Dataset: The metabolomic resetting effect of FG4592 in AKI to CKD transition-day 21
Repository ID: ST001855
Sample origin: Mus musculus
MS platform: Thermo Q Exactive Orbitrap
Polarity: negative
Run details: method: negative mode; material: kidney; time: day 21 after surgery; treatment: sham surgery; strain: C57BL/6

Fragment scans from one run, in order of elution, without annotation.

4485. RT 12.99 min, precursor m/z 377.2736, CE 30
  92.6728 | 10000
  94.9791 | 5811
  153.4178 | 4028
  51.3949 | 3892
  86.0015 | 3877
  69.1791 | 3843
  194.8797 | 3723
  52.8665 | 3538

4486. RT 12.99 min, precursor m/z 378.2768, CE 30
  333.2294 | 10000
  275.1511 | 2241

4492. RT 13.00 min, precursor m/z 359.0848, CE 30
  226.9867 | 10000
  269.0344 | 8130
  208.9762 | 1438
  323.2064 | 920
  94.9793 | 855
  227.9868 | 743
  270.0357 | 734
  210.9553 | 668
  251.0243 | 645
  244.9997 | 350

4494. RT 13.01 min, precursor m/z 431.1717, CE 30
  145.0609 | 10000
  127.0500 | 8047
  178.9102 | 3142
  152.9947 | 2920
  177.9022 | 1714
  125.0708 | 891
  128.0339 | 706
  413.1846 | 497
  194.9061 | 436
  311.1611 | 432

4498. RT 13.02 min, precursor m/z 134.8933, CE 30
  134.8935 | 10000
  92.0241 | 357
  99.9243 | 118

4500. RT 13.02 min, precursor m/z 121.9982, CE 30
  94.0283 | 10000
  65.9969 | 2973
  95.0125 | 2913
  121.9985 | 2686
  61.9866 | 909
  94.9792 | 803
  66.0331 | 540

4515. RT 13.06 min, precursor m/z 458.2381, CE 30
  120.0111 | 10000

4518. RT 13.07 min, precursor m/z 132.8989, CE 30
  115.9193 | 10000
  132.8989 | 9512
  116.9195 | 746
  90.0083 | 682
  107.0350 | 682
  115.0026 | 597

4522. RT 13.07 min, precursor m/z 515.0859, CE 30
  347.0116 | 10000
  112.9842 | 2742
  461.0979 | 1737
  348.0108 | 1239
  68.9939 | 800

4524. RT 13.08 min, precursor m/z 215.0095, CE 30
  215.0096 | 10000
  59.0121 | 108
  177.9028 | 75
  118.0293 | 65
  197.1180 | 64

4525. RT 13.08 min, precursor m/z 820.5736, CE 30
  297.2440 | 10000
  255.2332 | 4490
  298.2478 | 576
  256.2366 | 529
  295.2287 | 522
  480.3121 | 459
  168.0423 | 360
  281.2493 | 346

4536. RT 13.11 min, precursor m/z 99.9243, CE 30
  99.9243 | 10000
  57.0331 | 524
  73.0280 | 406
  71.0123 | 334
  59.0124 | 286

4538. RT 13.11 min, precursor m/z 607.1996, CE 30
  152.9948 | 10000
  236.9262 | 9473
  196.8940 | 7681
  115.9193 | 6255
  78.9575 | 6206
  179.8914 | 5312
  116.9270 | 4534
  112.9839 | 3804
  172.9534 | 3472
  171.0048 | 3108

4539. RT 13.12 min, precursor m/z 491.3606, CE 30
  433.2639 | 10000
  434.2649 | 1438

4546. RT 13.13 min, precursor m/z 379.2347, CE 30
  333.2294 | 10000
  275.1511 | 2438
  334.2314 | 1257

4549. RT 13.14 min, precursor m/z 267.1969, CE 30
  59.0124 | 10000
  267.1970 | 881
  223.2065 | 459

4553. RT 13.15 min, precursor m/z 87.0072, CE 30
  87.0073 | 10000
  59.0120 | 581
  56.5540 | 363
  62.5900 | 355

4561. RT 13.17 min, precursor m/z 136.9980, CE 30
  109.0029 | 10000
  93.0331 | 9922
  93.0440 | 1514
  65.9970 | 1204
  99.9241 | 1191
  94.0281 | 926

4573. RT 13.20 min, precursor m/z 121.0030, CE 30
  65.9970 | 10000
  94.0283 | 7898
  121.0033 | 3966
  61.9867 | 1434
  93.0332 | 482
  95.0237 | 431
  66.0332 | 398

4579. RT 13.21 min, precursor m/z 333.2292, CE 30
  275.1510 | 10000
  333.2294 | 9771
  276.1526 | 1005

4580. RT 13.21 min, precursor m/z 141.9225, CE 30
  99.9243 | 10000
  141.9226 | 1187
  109.9325 | 1051
  100.9244 | 759

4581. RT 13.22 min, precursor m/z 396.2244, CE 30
  61.9869 | 10000
  52.0263 | 310
  157.0608 | 305

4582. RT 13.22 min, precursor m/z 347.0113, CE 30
  347.0114 | 10000
  214.9134 | 3513
  329.0020 | 2252
  334.9763 | 518
  253.9295 | 260
  223.8470 | 247

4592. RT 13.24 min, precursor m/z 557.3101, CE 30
  557.3109 | 10000
  377.2470 | 8506
  241.0119 | 6514
  78.9575 | 1812
  329.2489 | 1052
  378.2496 | 943
  61.9868 | 908
  395.2577 | 775
  61.9253 | 402
  152.9947 | 267

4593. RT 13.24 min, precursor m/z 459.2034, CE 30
  283.1707 | 10000
  163.1119 | 6757
  120.0110 | 4494
  61.9865 | 4062
  295.1711 | 3100
  116.9268 | 2474
  51.0334 | 744
  114.1372 | 707
  174.8632 | 680
  152.9956 | 678

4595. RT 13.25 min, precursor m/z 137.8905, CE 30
  137.8905 | 10000
  109.0030 | 5296
  93.0331 | 3508
  99.9244 | 1234
  94.0282 | 1074
  65.9967 | 744
  110.0062 | 585
  93.0440 | 576
  94.0363 | 451
  123.0311 | 220

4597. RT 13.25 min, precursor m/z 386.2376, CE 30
  386.2380 | 10000
  79.9557 | 106
  351.7815 | 95
  107.9374 | 65

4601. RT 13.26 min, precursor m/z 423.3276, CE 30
  423.3280 | 10000
  205.1594 | 2583
  61.9868 | 468
  206.1626 | 144
  94.9794 | 110
  89.0230 | 96

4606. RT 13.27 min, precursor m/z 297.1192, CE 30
  266.1053 | 10000
  61.9868 | 9134
  116.1034 | 8139

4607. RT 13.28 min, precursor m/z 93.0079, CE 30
  93.0079 | 10000
  65.0130 | 3081
  65.9969 | 1443

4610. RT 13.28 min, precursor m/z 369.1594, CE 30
  366.2039 | 10000
  276.2745 | 9823
  160.1146 | 8912
  308.8897 | 8623

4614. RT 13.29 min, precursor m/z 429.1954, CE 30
  115.9193 | 10000
  116.9273 | 598
  116.9194 | 583
  100.9322 | 572
  172.9539 | 562

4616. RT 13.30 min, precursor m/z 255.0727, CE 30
  135.0076 | 10000
  59.0122 | 9932
  119.0490 | 6805
  202.1300 | 5649

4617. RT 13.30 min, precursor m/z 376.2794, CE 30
  272.1730 | 10000
  333.2330 | 9956
  141.8231 | 8804
  53.0197 | 7891

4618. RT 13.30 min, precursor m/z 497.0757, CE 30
  152.9949 | 10000
  461.0993 | 4102
  274.8812 | 2874
  78.9572 | 2081
  61.9866 | 804
  409.2349 | 775
  335.9013 | 594
  130.1398 | 550
  115.9189 | 545
  255.2337 | 532

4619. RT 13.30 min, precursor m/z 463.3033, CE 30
  61.9868 | 10000
  196.0374 | 3796
  140.0106 | 2056
  78.9575 | 1639
  463.3035 | 1360
  265.2542 | 1055
  266.2574 | 404
  197.0407 | 338

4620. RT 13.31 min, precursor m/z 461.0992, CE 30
  461.0987 | 10000
  329.0011 | 4631
  196.0374 | 3179
  347.0113 | 3015
  140.0104 | 1444
  443.0879 | 1395
  284.1736 | 1355
  310.9905 | 778
  78.9572 | 763
  163.1117 | 664

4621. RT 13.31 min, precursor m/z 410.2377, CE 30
  410.2378 | 10000
  391.2353 | 2039
  152.9945 | 1622
  392.2362 | 1095
  61.9864 | 720
  78.9571 | 200
  393.2366 | 199
  124.0057 | 167
  351.1184 | 156
  135.0299 | 153

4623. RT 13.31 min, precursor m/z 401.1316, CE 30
  269.0344 | 10000
  270.0348 | 1052
  251.0233 | 919
  287.0451 | 500

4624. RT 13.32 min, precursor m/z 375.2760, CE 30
  359.1533 | 10000
  291.0915 | 9272
  124.1490 | 2229
  117.0440 | 1931

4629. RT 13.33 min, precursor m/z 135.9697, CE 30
  135.9697 | 10000
  109.0029 | 4181
  93.0330 | 2889
  99.9243 | 2451
  92.0237 | 2231
  80.9634 | 867
  65.9967 | 380
  100.9242 | 325

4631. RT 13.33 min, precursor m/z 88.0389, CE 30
  88.0389 | 10000
  59.0123 | 479
  71.0118 | 214

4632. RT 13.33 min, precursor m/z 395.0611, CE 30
  61.9868 | 10000
  269.0345 | 2769
  59.0120 | 2678
  226.9870 | 2146
  349.0104 | 1211
  348.0133 | 972
  247.1974 | 606
  319.1573 | 512
  288.8558 | 479

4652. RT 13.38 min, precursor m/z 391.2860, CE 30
  391.2864 | 10000
  92.6741 | 119
  365.3058 | 80
  345.2806 | 74

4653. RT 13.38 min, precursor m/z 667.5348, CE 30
  255.2332 | 10000
  256.2368 | 1006
  333.2294 | 422

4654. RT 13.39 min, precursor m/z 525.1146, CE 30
  61.9868 | 10000
  347.0121 | 4524
  152.9946 | 1760
  461.1006 | 1470
  348.0137 | 757
  392.2379 | 607

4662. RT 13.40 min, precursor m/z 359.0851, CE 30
  226.9867 | 10000
  269.0346 | 7812
  270.0352 | 1378
  208.9764 | 1141
  227.9870 | 983
  251.0240 | 950
  94.9788 | 922
  323.2058 | 920
  341.2156 | 770
  331.2680 | 750

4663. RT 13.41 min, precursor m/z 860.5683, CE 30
  283.2660 | 10000
  291.1971 | 5981
  309.2079 | 4868
  209.1181 | 4170
  168.0416 | 2712
  327.2328 | 1681
  152.9947 | 1534
  78.9573 | 1433
  309.2814 | 1427
  490.3327 | 1318

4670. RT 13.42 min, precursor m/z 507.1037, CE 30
  461.0990 | 10000
  281.2494 | 5132
  462.1003 | 2015
  282.2524 | 1401
  329.0011 | 994
  347.0113 | 819
  224.0692 | 612
  479.1090 | 493
  283.2658 | 320
  279.2346 | 308

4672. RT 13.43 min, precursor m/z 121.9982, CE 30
  94.0284 | 10000
  65.9971 | 6838
  95.0124 | 4654
  121.9986 | 2647
  94.9790 | 1661
  66.0333 | 590

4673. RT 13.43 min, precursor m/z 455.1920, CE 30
  455.1931 | 10000
  391.2350 | 7085
  409.2457 | 5229
  99.9244 | 2935
  115.9195 | 2590
  412.1913 | 845
  155.9510 | 781
  392.2371 | 737
  410.2467 | 637
  126.9286 | 484

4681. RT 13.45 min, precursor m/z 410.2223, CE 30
  152.9948 | 10000
  391.2353 | 3376
  392.2374 | 1831
  78.9576 | 1368
  61.9866 | 773
  325.1840 | 711
  374.2434 | 631
  171.0045 | 353
  153.9981 | 321

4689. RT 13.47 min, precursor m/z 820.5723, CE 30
  297.2441 | 10000
  255.2333 | 4800
  298.2476 | 890
  256.2367 | 553
  295.2280 | 507
  168.0423 | 507
  296.2322 | 416
  480.3102 | 363
  224.0688 | 312

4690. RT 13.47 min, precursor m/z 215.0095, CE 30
  215.0094 | 10000
  59.0121 | 112
  171.0196 | 63
  80.0284 | 63
  116.9266 | 56

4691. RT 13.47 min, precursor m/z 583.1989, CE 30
  236.9261 | 10000
  297.2802 | 9634
  152.9947 | 9048
  61.9868 | 7466
  115.9194 | 7354
  116.9271 | 6846
  196.8942 | 6680
  78.9574 | 5566
  179.8914 | 4487
  235.9189 | 3838

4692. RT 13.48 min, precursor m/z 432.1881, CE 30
  117.9174 | 10000
  115.9194 | 9014
  116.9196 | 7842
  432.1928 | 1611
  178.9111 | 984
  177.9024 | 884
  227.0474 | 879
  118.9247 | 749
  355.1666 | 681
  174.9530 | 659

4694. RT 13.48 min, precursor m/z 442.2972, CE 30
  180.0658 | 10000
  442.2982 | 2603
  398.3072 | 2373
  107.0490 | 1121
  163.0390 | 622
  399.3126 | 539

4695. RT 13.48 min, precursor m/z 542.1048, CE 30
  61.9868 | 10000
  256.2366 | 4214
  255.2333 | 2766
  257.2408 | 578
  276.8782 | 486
  224.0696 | 474
  481.3154 | 451
  390.9696 | 355

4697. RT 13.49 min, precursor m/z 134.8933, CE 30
  134.8934 | 10000
  99.9245 | 119
  92.0243 | 92

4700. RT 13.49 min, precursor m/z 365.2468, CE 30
  76.9256 | 10000
  298.1197 | 9175
  70.0210 | 8999
  65.9434 | 8389

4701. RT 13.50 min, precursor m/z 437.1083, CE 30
  269.0345 | 10000
  196.0373 | 1989
  152.9944 | 1389
  115.9193 | 1187
  78.9576 | 1008
  61.9867 | 966
  99.9244 | 947
  270.0359 | 931
  140.0102 | 844
  239.2375 | 568

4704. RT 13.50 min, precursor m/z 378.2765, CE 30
  333.2297 | 10000
  275.1517 | 1770
  78.9573 | 845

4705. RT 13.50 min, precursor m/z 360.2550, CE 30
  74.0233 | 10000
  360.2557 | 905
  72.0440 | 619

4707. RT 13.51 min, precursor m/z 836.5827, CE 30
  283.2662 | 10000
  152.9948 | 8564
  284.2689 | 8018
  78.9575 | 3540
  327.2336 | 2856
  301.2179 | 2124
  420.2616 | 1219
  285.2714 | 1094
  466.3302 | 935
  328.2361 | 925

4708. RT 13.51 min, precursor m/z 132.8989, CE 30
  132.8990 | 10000
  115.9194 | 3835
  116.9197 | 310
  107.0351 | 197
  90.0084 | 187
  97.9301 | 145

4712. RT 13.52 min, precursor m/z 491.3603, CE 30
  180.0658 | 10000
  89.0230 | 1556
  181.0703 | 999
  433.2640 | 889
  331.2675 | 857
  151.9839 | 844
  74.0055 | 823
  80.9635 | 675
  445.3562 | 501
  405.4722 | 476

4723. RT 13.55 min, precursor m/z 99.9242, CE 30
  99.9243 | 10000
  57.0330 | 384
  73.0280 | 293
  71.0122 | 245
  59.0123 | 189

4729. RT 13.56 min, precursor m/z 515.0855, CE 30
  347.0117 | 10000
  461.0993 | 1770
  112.9842 | 1476
  348.0118 | 1351
  383.1210 | 607
  469.2130 | 515
  115.9193 | 475
  365.0211 | 456
  68.9939 | 413

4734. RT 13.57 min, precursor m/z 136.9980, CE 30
  109.0030 | 10000
  93.0331 | 6543
  99.9243 | 2373
  65.9967 | 1519
  93.0439 | 1110

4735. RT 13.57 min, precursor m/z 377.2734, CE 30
  92.6745 | 10000
  97.8179 | 3010
  190.1248 | 2720
  197.1146 | 2581
  79.7903 | 2561
  109.4185 | 2460
  130.7724 | 2439
  50.5263 | 2247
  51.6292 | 2231
  55.7573 | 2095

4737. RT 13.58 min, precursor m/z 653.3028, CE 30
  653.3029 | 10000
  78.9576 | 4734
  285.1267 | 2793
  388.9680 | 1958
  447.1348 | 1317
  503.0544 | 422
  389.9700 | 372
  504.0564 | 176
  286.1306 | 147

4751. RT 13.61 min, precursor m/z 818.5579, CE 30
  295.2284 | 10000
  255.2334 | 5063
  281.2494 | 1537
  296.2322 | 817
  293.2124 | 784
  294.2162 | 663
  168.0417 | 567
  256.2369 | 549
  480.3109 | 476
  303.2325 | 442

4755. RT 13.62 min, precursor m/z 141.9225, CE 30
  99.9244 | 10000
  109.9326 | 1267
  141.9226 | 1212
  100.9245 | 815

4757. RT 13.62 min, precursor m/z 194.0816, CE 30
  194.0816 | 10000
  178.0261 | 340
  134.0356 | 275
  176.8940 | 239
  147.0285 | 99
  130.9908 | 82
  136.9978 | 79
  148.0600 | 69
  149.0602 | 69
  81.8663 | 68

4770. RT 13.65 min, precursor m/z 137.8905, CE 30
  137.8905 | 10000
  109.0030 | 6327
  93.0331 | 4362
  99.9243 | 1345
  94.0283 | 1131
  65.9969 | 1130
  93.0441 | 808
  94.0362 | 526
  110.0059 | 473
  111.0186 | 412

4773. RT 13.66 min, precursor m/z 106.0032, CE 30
  75.0070 | 10000
  72.9913 | 8779
  65.0129 | 4433
  59.0121 | 2745

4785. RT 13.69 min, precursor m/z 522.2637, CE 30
  391.2346 | 10000
  196.0379 | 3896
  152.9950 | 3184
  281.2294 | 2238
  389.9703 | 1305
  388.9689 | 1074
  214.0486 | 930
  431.4473 | 638
  269.8893 | 634
  59.0121 | 574

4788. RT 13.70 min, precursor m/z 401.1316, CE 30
  269.0345 | 10000
  270.0351 | 972
  251.0234 | 910
  287.0452 | 480

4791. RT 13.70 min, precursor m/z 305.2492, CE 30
  305.2491 | 10000
  191.0671 | 878
  59.0121 | 198
  68.0235 | 175
  262.9317 | 94
  134.9671 | 91
  142.1186 | 86
  65.8974 | 80

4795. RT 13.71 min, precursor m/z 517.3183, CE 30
  61.9868 | 10000
  347.0120 | 6748
  112.9838 | 3123
  385.1186 | 1399
  349.0099 | 1309
  348.0120 | 1035
  410.9459 | 701
  100.8543 | 609
  192.2060 | 605
  68.9939 | 602

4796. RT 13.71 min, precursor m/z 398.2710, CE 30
  88.0389 | 10000
  267.0559 | 411
  398.2704 | 322

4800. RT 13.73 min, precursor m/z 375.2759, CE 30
  291.0917 | 10000
  359.1539 | 9746
  88.0389 | 7944
  360.1562 | 1249
  292.0940 | 675
  189.0169 | 360
  159.0834 | 332

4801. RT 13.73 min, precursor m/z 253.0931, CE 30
  211.2053 | 10000
  145.9729 | 6865
  219.0535 | 6851
  77.9462 | 5571
  59.0845 | 5161

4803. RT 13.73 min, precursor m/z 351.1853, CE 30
  307.1228 | 10000
  335.1541 | 9702
  88.0388 | 5132
  147.0835 | 1975
  308.1230 | 1276
  191.0679 | 1208
  336.1546 | 1107

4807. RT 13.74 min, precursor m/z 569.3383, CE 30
  283.2648 | 10000
  284.2681 | 3743
  391.2350 | 2778
  224.0690 | 1226
  508.3414 | 856
  509.3450 | 532
  392.2369 | 363

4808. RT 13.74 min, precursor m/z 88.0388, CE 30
  88.0389 | 10000
  59.0124 | 346
  71.0120 | 111

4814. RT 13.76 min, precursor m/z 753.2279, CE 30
  369.0572 | 10000
  753.2335 | 4626
  78.9571 | 2700
  651.2902 | 1868
  351.0482 | 969
  152.9954 | 746
  652.2864 | 671
  196.8942 | 609
  255.2327 | 602
  241.8479 | 596

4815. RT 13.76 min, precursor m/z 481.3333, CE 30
  409.3119 | 10000
  283.2653 | 2805
  410.3149 | 1484
  352.2410 | 1359
  196.0375 | 1307
  284.2688 | 761
  255.2336 | 693
  140.0107 | 687
  481.3308 | 638
  408.3047 | 506

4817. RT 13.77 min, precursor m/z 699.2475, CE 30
  283.2649 | 10000
  196.8942 | 9111
  503.1887 | 7822
  152.9947 | 7388
  78.9575 | 7310
  180.8993 | 6411
  116.9271 | 6357
  520.1904 | 5718
  179.8913 | 4968
  236.9261 | 4048

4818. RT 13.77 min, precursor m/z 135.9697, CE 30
  135.9697 | 10000
  109.0030 | 5421
  93.0330 | 5009
  92.0240 | 3647
  99.9243 | 993
  93.0443 | 915
  80.9634 | 742
  92.0489 | 741
  65.9967 | 696
  109.9405 | 630

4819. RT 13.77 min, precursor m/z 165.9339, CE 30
  165.9341 | 10000
  66.0083 | 3381
  148.0475 | 2515
  139.9544 | 1426
  68.9943 | 1115
  72.0073 | 780
  122.0596 | 700
  123.9357 | 639
  121.0645 | 561
  123.0550 | 539

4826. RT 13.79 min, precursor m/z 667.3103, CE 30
  599.3217 | 10000
  283.2648 | 8628
  152.9947 | 6631
  241.0117 | 4636
  315.0495 | 2864
  600.3254 | 1675
  419.2577 | 1165
  78.9571 | 987
  284.2682 | 864
  115.0385 | 751

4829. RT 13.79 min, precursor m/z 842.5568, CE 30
  293.2130 | 10000
  281.2489 | 5264
  255.2329 | 4065
  319.2285 | 2252
  152.9948 | 1731
  279.2328 | 1505
  283.2650 | 1333
  168.0418 | 1146
  339.3278 | 1018
  78.9573 | 1003

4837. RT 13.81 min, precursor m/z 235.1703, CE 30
  235.1704 | 10000
  234.9237 | 128
  234.1547 | 114
  235.0997 | 112

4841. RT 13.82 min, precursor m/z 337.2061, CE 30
  337.2061 | 10000
  96.9585 | 693
  162.0698 | 59
  299.6870 | 59
  310.7376 | 58
  301.2239 | 55
  225.0306 | 53

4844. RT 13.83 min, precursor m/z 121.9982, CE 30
  94.0284 | 10000
  65.9971 | 5484
  95.0125 | 3748
  121.9987 | 3525
  94.9792 | 1565
  95.0237 | 1166
  66.0333 | 552
  67.0003 | 403

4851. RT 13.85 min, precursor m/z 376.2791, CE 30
  291.0913 | 10000
  359.1554 | 8408
  360.1565 | 3469
  292.0929 | 3362
  62.9118 | 1987

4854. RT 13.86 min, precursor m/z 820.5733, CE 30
  297.2439 | 10000
  255.2332 | 4604
  298.2472 | 837
  295.2285 | 599
  256.2365 | 575
  168.0421 | 503
  296.2319 | 420
  480.3090 | 419

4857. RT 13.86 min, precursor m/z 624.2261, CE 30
  196.8943 | 10000
  152.9948 | 7114
  78.9575 | 2764
  141.9589 | 1958
  179.8914 | 1481
  283.2647 | 1381
  235.9183 | 1331
  180.8998 | 1197
  503.1897 | 1106
  520.1924 | 957

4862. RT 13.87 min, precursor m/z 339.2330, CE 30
  293.1617 | 10000
  275.1512 | 3220
  339.2337 | 3101
  163.1119 | 2382
  294.1633 | 1423
  235.0826 | 869
  276.1521 | 398

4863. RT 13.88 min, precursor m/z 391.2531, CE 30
  255.2333 | 10000
  152.9948 | 1312
  256.2373 | 844

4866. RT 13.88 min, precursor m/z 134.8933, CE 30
  134.8934 | 10000
  92.0240 | 430
  99.9242 | 146
  107.0345 | 84
  90.0082 | 57

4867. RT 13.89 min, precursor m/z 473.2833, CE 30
  473.2836 | 10000
  473.1428 | 67
  473.4244 | 66
  473.3956 | 58
  473.1739 | 50

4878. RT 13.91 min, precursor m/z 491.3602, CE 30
  445.3550 | 10000
  235.9173 | 9805
  179.8910 | 9438
  433.2652 | 8975
  196.8945 | 8057
  331.2695 | 7124
  234.9097 | 3640
  295.2650 | 3313
  78.9574 | 3298
  281.9248 | 2305

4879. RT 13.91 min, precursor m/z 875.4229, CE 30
  473.2835 | 10000
  474.2868 | 1238
  279.2336 | 717
  116.9274 | 479
  327.2329 | 335

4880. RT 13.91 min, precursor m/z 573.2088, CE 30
  573.2092 | 10000
  368.0507 | 844
  305.0876 | 683
  394.2357 | 331
  61.9867 | 303
  392.2361 | 188
  471.2672 | 165
  78.9574 | 152
  393.2332 | 147
  401.3663 | 103

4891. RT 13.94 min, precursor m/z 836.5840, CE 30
  283.2663 | 10000
  152.9948 | 8428
  284.2690 | 7275
  78.9575 | 3508
  327.2334 | 3252
  301.2182 | 2054
  285.2713 | 1545
  328.2375 | 1166
  466.3299 | 1115
  153.9981 | 980

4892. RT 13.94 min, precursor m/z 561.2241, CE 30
  383.1211 | 10000
  384.1225 | 1306
  277.2186 | 576
  251.0236 | 574

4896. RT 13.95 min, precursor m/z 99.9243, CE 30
  99.9243 | 10000
  57.0331 | 422
  73.0279 | 350
  59.0123 | 234
  71.0122 | 230

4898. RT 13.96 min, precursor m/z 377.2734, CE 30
  185.1717 | 10000
  211.0915 | 9629
  206.8583 | 9292
  70.9946 | 8672

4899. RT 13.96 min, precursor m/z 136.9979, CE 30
  109.0030 | 10000
  93.0331 | 6627
  93.0443 | 1426
  65.9969 | 1355
  94.0285 | 893
  99.9244 | 847
  92.0491 | 358

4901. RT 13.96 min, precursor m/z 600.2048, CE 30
  152.9947 | 10000
  78.9575 | 3240
  196.8943 | 3203
  283.2648 | 2510
  179.8914 | 2233
  141.9588 | 2220
  303.2333 | 2135
  241.0120 | 1698
  235.9182 | 1356
  205.9308 | 1261

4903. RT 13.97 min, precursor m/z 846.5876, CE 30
  281.2492 | 10000
  297.2442 | 7314
  323.2595 | 1737
  168.0419 | 1598
  255.2330 | 1571
  295.2287 | 1359
  279.2339 | 1183
  282.2523 | 1015
  298.2480 | 851
  78.9576 | 844

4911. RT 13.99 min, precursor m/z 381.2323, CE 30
  381.2323 | 10000
  96.9587 | 682
  334.2283 | 111
  238.8041 | 78
  114.9803 | 62

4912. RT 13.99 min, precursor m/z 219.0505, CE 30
  88.0390 | 10000
  133.9987 | 3672
  172.9581 | 3224
  93.0327 | 2812
  146.0248 | 2458
  146.0813 | 2435
  84.0510 | 1958

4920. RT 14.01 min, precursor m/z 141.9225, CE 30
  99.9243 | 10000
  109.9325 | 1343
  141.9226 | 1240
  100.9244 | 702

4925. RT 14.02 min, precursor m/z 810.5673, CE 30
  303.2336 | 10000
  283.2654 | 4900
  152.9946 | 3787
  255.2334 | 2079
  78.9576 | 1711
  281.2488 | 1669
  297.2440 | 1515
  464.3157 | 1389
  304.2359 | 1218
  279.2343 | 973

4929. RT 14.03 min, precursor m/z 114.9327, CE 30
  114.9327 | 10000
  99.9243 | 5663
  97.9299 | 1497
  71.0485 | 541
  59.0122 | 501
